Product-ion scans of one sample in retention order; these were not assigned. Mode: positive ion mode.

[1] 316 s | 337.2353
<mz>109.1007 121.0992 131.0793 135.1155 147.1118 163.0781 167.1110 171.1021 181.0533 246.9632 293.2118 303.2490 319.2428 337.2337</mz>
<intensity>133 129 127 150 127 142 152 125 131 133 160 129 189 999</intensity>

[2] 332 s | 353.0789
<mz>95.0833 109.0966 121.1014 137.1635 188.1563 201.0575 206.1231 220.1409 236.2119 295.1963 306.3100 315.2033 335.2264 353.0811</mz>
<intensity>306 241 285 257 257 277 245 281 281 367 298 277 281 999</intensity>

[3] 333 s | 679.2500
<mz>149.0582 184.0733 337.1051 338.1093 363.2523 365.1354 365.1959 366.1391 366.2235 367.2106 619.2215 677.4074</mz>
<intensity>44 50 489 76 44 999 51 257 42 44 64 47</intensity>

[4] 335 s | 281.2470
<mz>85.1003 93.0667 105.0334 111.1158 116.1074 151.1504 152.0339 161.1396 165.1655 193.1545 194.1615 252.2626 263.2386 281.2494</mz>
<intensity>406 716 369 353 369 369 353 390 369 374 369 999 353 663</intensity>

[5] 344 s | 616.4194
<mz>97.0989 184.0671 193.1242 227.1273 243.1392 284.2937 297.0918 302.3061 303.3063 305.1400 337.1064 583.3417 599.3613 600.3770</mz>
<intensity>168 109 121 131 111 484 106 999 295 182 394 159 111 103</intensity>

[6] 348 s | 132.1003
<mz>86.0950 87.1028 102.0830 119.9121 132.1012</mz>
<intensity>452 94 68 127 999</intensity>

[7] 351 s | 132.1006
<mz>86.0942 87.0971 87.2834 99.3737 101.7478 119.1731 132.1022</mz>
<intensity>736 286 47 177 114 133 999</intensity>

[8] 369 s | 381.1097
<mz>97.0668 105.0363 123.1200 127.1066 129.0729 149.0605 174.1395 234.1692 235.1222 287.1573 337.2189 338.3478 362.2065 381.1072</mz>
<intensity>152 150 167 160 179 165 169 150 157 165 152 165 165 999</intensity>

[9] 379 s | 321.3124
<mz>95.1069 95.1202 97.1218 125.1191 133.1289 140.1864 149.1646 151.1476 225.2339 237.1366 260.1848 271.2740 303.2900 321.3104</mz>
<intensity>68 80 75 67 72 68 71 71 103 69 68 70 102 999</intensity>

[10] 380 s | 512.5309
<mz>85.1197 89.0793 99.1372 102.0877 121.0907 133.1140 165.1248 177.1498 221.1893 429.4155 430.4243 495.4980 496.5018 512.5328</mz>
<intensity>460 342 289 305 343 999 206 694 394 275 304 497 305 902</intensity>

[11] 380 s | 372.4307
<mz>283.3275 284.3298 372.4309</mz>
<intensity>999 270 903</intensity>

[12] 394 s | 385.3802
<mz>297.2762 324.3275 325.3312 385.3790</mz>
<intensity>87 999 203 745</intensity>

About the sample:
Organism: Homo sapiens
Acquired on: maXis
Preparation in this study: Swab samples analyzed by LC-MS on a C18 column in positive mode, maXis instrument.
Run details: method: C18 column, positive mode, maXis; material: skin swab, ear
Data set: Surferbiome London
